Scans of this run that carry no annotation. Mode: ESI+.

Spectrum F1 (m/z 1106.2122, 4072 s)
{553.0283, 999}
{553.6959, 987}
{554.4345, 392}

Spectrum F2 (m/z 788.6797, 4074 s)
{184.0734, 999}
{552.6081, 524}
{296.3314, 175}
{124.9999, 59}
{534.5968, 51}

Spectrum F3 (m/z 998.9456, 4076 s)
{184.0728, 999}
{980.9481, 412}
{923.3048, 290}
{744.3862, 283}
{212.2145, 265}
{726.2639, 264}
{324.6782, 255}
{283.8525, 245}
{713.0265, 241}
{345.9123, 236}
{309.3802, 235}
{140.1165, 231}
{298.9031, 230}

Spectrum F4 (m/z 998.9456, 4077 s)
{998.9388, 999}
{980.9563, 389}
{938.8950, 148}
{963.0061, 84}
{852.8907, 70}
{981.8970, 67}
{939.8495, 65}
{924.9709, 51}
{963.9750, 42}
{660.6166, 40}
{911.0704, 40}
{853.8353, 39}
{990.0712, 37}
{937.2325, 36}
{982.8608, 35}
{940.8323, 34}
{630.5573, 28}
{955.1981, 28}
{913.8326, 27}
{768.9924, 25}
{659.8159, 23}
{881.0582, 23}
{631.5877, 22}
{914.7272, 21}
{879.8979, 21}
{941.6651, 21}
{844.8673, 20}
{862.8188, 20}

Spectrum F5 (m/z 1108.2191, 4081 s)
{554.6145, 999}
{555.6169, 686}
{553.6118, 682}
{556.6204, 173}
{552.6087, 166}
{297.3347, 55}
{296.3314, 34}
{298.3381, 29}

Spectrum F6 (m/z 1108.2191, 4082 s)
{554.6923, 999}
{553.7493, 721}
{555.6520, 624}
{552.7370, 210}
{556.6437, 144}

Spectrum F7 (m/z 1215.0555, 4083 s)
{1197.3047, 999}
{552.6890, 944}
{1127.2118, 299}
{1156.8423, 264}
{1129.5740, 257}
{1179.2861, 237}
{1155.1501, 189}
{1074.2687, 166}
{931.8672, 143}
{1172.0442, 136}
{1141.0875, 133}
{1097.0703, 133}
{1147.8035, 132}
{675.7987, 132}
{1206.2242, 131}
{785.0293, 122}
{1180.4467, 121}
{1099.1317, 118}
{546.6687, 115}
{911.1428, 114}
{1073.2205, 114}
{1071.5374, 113}
{1158.1996, 111}
{553.8175, 108}
{1095.0021, 105}
{1161.7892, 103}
{1014.0641, 99}
{626.8864, 97}

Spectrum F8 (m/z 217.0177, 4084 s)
{157.0151, 999}
{199.1104, 339}
{154.9996, 285}
{173.0781, 200}
{176.0046, 139}
{158.0480, 77}
{175.0778, 67}
{183.2096, 63}
{189.1366, 51}
{161.1145, 45}
{200.1650, 42}
{115.0612, 42}
{114.0950, 36}
{111.0876, 25}
{133.0076, 22}

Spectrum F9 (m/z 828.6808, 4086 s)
{183.9486, 999}
{769.6170, 430}
{810.7496, 357}
{811.6741, 158}
{768.6465, 153}
{771.0315, 88}
{687.6710, 73}
{629.6495, 57}
{576.4361, 53}
{392.3208, 50}
{770.3157, 46}
{490.5355, 37}
{476.4706, 31}
{507.5292, 31}
{573.0890, 26}
{743.6025, 24}
{784.8491, 22}
{746.6494, 22}
{793.8141, 21}

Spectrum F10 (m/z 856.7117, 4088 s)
{183.9689, 999}
{838.9375, 54}
{581.6167, 44}
{796.7248, 31}
{592.5715, 31}
{580.6673, 30}
{839.7878, 28}
{555.5120, 22}
{797.7025, 21}

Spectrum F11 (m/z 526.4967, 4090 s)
{526.4988, 999}
{269.3034, 8}
{507.5699, 7}
{268.3003, 7}
{297.3345, 7}
{296.3324, 6}

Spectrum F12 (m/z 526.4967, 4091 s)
{507.7684, 999}
{509.5158, 901}
{508.5418, 866}

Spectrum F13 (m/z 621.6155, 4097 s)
{621.6220, 999}
{603.6251, 435}
{365.3643, 330}
{347.4011, 218}
{604.6161, 184}
{602.7283, 183}
{239.2080, 174}
{297.3612, 167}
{169.0698, 132}
{197.1954, 119}
{211.1693, 107}
{351.3864, 102}
{183.2017, 101}
{155.0743, 91}
{565.3220, 88}
{141.0209, 88}
{225.2448, 86}
{463.4961, 85}
{561.4686, 80}
{379.3835, 77}
{253.2187, 72}
{563.4003, 71}
{592.8173, 70}
{593.6904, 70}
{127.0945, 62}
{579.5617, 55}
{369.2336, 52}
{267.3119, 52}

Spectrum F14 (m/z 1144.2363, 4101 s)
{592.7378, 999}
{552.6480, 667}
{1126.0515, 614}
{1126.9604, 413}
{1084.1318, 236}
{1070.0900, 120}
{1108.1149, 112}
{566.7620, 107}
{891.6082, 96}
{879.5977, 95}
{1100.5325, 92}
{1086.4788, 82}
{1023.5345, 82}
{1042.0876, 81}
{1028.2687, 78}
{1006.4517, 77}
{883.7007, 69}
{536.7752, 69}
{859.2943, 67}
{1017.5553, 62}
{1087.8773, 62}
{1098.1680, 61}
{868.0090, 61}
{1127.8335, 59}
{732.7947, 58}
{1134.8955, 57}
{805.6516, 56}
{1067.1250, 56}

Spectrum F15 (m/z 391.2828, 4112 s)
{148.8992, 999}
{279.1231, 758}
{373.3893, 297}
{113.0417, 259}
{166.9482, 241}
{71.0906, 127}
{261.0481, 125}
{333.0409, 77}
{331.2016, 45}
{374.2499, 32}
{347.2121, 22}
{251.1006, 22}

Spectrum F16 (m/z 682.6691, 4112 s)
{682.6610, 999}
{664.6818, 149}
{109.1009, 113}
{631.4822, 112}
{264.2643, 109}
{155.9857, 98}
{113.1181, 97}
{91.8659, 95}
{223.7727, 94}
{133.8204, 91}
{643.1407, 91}
{436.9187, 90}
{139.9039, 90}
{138.8174, 87}
{114.0095, 78}

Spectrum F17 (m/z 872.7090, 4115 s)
{184.0088, 999}
{854.9828, 495}
{813.7579, 202}
{855.9073, 201}
{812.9003, 140}
{814.7355, 137}
{687.7881, 132}
{854.0206, 102}
{618.6339, 67}
{599.5925, 66}
{644.6934, 64}
{617.7653, 60}
{615.5737, 57}
{543.6225, 55}
{837.0743, 55}
{321.2784, 48}
{616.6960, 48}
{573.5836, 45}
{731.8790, 44}
{787.9490, 42}
{608.6738, 42}
{544.6598, 41}
{646.6230, 39}
{785.1473, 37}
{830.9180, 33}
{504.3815, 33}
{811.5237, 31}
{619.6566, 31}

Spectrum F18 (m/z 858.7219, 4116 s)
{184.0284, 999}
{717.7925, 386}
{841.0237, 296}
{185.0367, 222}
{841.9338, 99}
{773.8881, 95}
{840.2602, 80}
{186.0712, 78}
{800.7964, 76}
{799.8229, 71}
{798.8513, 66}
{822.9453, 57}
{575.0728, 44}
{602.4969, 40}
{850.0089, 39}
{828.7596, 39}
{574.2667, 38}
{771.7725, 37}
{474.5164, 33}
{797.0466, 29}
{823.9788, 28}
{577.6640, 27}
{659.8474, 26}
{815.6829, 26}
{601.4209, 25}
{591.5894, 24}
{504.5213, 21}
{813.0444, 21}

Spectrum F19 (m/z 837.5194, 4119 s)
{463.4293, 999}
{445.4780, 584}
{339.9798, 152}
{820.3662, 117}
{464.0670, 28}
{778.6537, 23}
{347.3955, 22}

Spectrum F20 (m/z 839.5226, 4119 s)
{465.4813, 999}
{463.4490, 783}
{445.4896, 603}
{464.5043, 557}
{447.4861, 508}
{822.3427, 398}
{446.4759, 301}
{780.6505, 292}
{792.6185, 244}
{339.9655, 191}
{779.7261, 116}
{821.1931, 114}
{762.5672, 107}
{342.0139, 100}
{341.0269, 56}
{564.6265, 36}
{482.6747, 36}
{781.7457, 35}
{795.7872, 35}
{778.6776, 32}
{365.3930, 31}
{307.2906, 28}
{461.6792, 26}
{375.3470, 26}
{563.6462, 25}
{774.6067, 24}
{363.3969, 23}
{796.8325, 22}

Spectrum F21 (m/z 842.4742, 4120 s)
{825.7776, 999}
{521.5063, 537}
{495.4800, 518}
{597.5472, 456}
{625.5909, 253}
{569.5490, 215}
{825.0069, 160}
{392.3429, 124}
{313.2374, 112}
{183.9810, 106}
{823.8991, 86}
{571.5322, 85}
{807.7198, 85}
{420.4286, 57}
{783.6850, 52}
{782.7601, 49}
{543.5609, 47}
{285.2366, 47}
{575.6615, 45}
{295.2266, 43}
{476.4639, 43}
{451.4630, 43}
{523.6209, 41}
{826.3925, 37}
{547.5409, 35}
{287.1766, 34}
{369.2791, 32}
{781.8076, 29}

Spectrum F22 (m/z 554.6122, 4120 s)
{554.6155, 999}
{297.3354, 404}
{296.3323, 313}
{535.6026, 217}
{536.6057, 61}
{298.3388, 48}
{301.3302, 45}
{300.3269, 40}

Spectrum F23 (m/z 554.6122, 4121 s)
{535.8777, 999}
{297.5458, 306}
{296.5520, 270}

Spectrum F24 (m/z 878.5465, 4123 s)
{184.0734, 999}
{819.6238, 770}
{146.9819, 420}
{673.6487, 378}
{695.6306, 283}
{97.1010, 76}
{111.1167, 40}
{124.9999, 30}

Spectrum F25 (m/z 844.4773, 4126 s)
{184.0734, 999}
{844.4808, 968}
{281.1721, 30}
{146.9819, 29}
{511.1053, 24}
{548.1639, 21}
{307.9465, 20}
{605.4899, 20}

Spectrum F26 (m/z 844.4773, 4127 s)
{827.7808, 999}
{826.8361, 590}
{183.9791, 463}
{522.5189, 438}
{523.5650, 404}
{826.0063, 259}
{785.6487, 230}
{521.5126, 220}
{496.5590, 202}
{598.6224, 143}
{627.6479, 142}
{703.8431, 141}
{599.6212, 125}
{719.7791, 122}
{720.8577, 119}
{659.7335, 116}
{784.8786, 110}
{809.7839, 107}
{495.4919, 100}
{784.1715, 93}
{497.5411, 89}
{626.6760, 86}
{570.5731, 78}
{545.6588, 72}
{786.6547, 63}
{571.6565, 63}
{575.6231, 62}
{576.6044, 55}

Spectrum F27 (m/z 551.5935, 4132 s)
{534.8688, 999}

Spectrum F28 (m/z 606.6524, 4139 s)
{340.3780, 999}
{284.2814, 830}
{588.5579, 118}
{356.4205, 107}
{300.2795, 76}
{589.6209, 60}
{312.3202, 43}
{341.3700, 27}
{228.2564, 26}
{285.2967, 24}

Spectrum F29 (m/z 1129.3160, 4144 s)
{578.6237, 999}
{552.6086, 932}
{221.0844, 371}
{281.0511, 322}
{355.0695, 304}
{149.0451, 285}
{341.0176, 237}
{225.0429, 217}
{299.0619, 187}
{359.0292, 171}
{356.0707, 117}
{239.0954, 113}
{357.0679, 110}
{285.0100, 108}
{282.0525, 98}
{266.9996, 89}
{207.0322, 89}
{222.0857, 84}
{147.0658, 78}
{342.0190, 76}
{547.3775, 76}
{300.0622, 68}
{360.0296, 66}
{415.0392, 62}
{343.0164, 59}
{283.0487, 50}
{400.9830, 50}
{361.0243, 46}

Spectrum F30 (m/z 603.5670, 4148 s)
{585.5869, 999}
{586.5884, 385}
{265.1920, 338}
{543.5049, 160}
{529.5048, 150}
{321.2907, 127}
{545.3353, 111}
{547.6308, 84}
{165.1313, 77}
{544.4016, 70}
{491.1011, 56}
{247.2046, 54}
{567.4607, 50}
{337.3661, 49}
{333.2770, 48}
{533.6351, 47}
{568.3542, 45}
{519.4590, 41}
{263.2640, 40}
{463.5361, 40}
{305.1861, 38}
{323.3253, 37}
{541.5155, 37}
{505.5577, 35}
{151.0413, 35}
{477.4884, 35}
{393.4458, 35}
{561.1689, 35}

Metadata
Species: Homo sapiens
Instrument: LTQ Orbitrap Velos
Sample: treatment: MERS-CoV expressing RFP infection; method: lipidomics, positive mode; time: 24 hours; material: Calu-3 2B4 cells
Dataset: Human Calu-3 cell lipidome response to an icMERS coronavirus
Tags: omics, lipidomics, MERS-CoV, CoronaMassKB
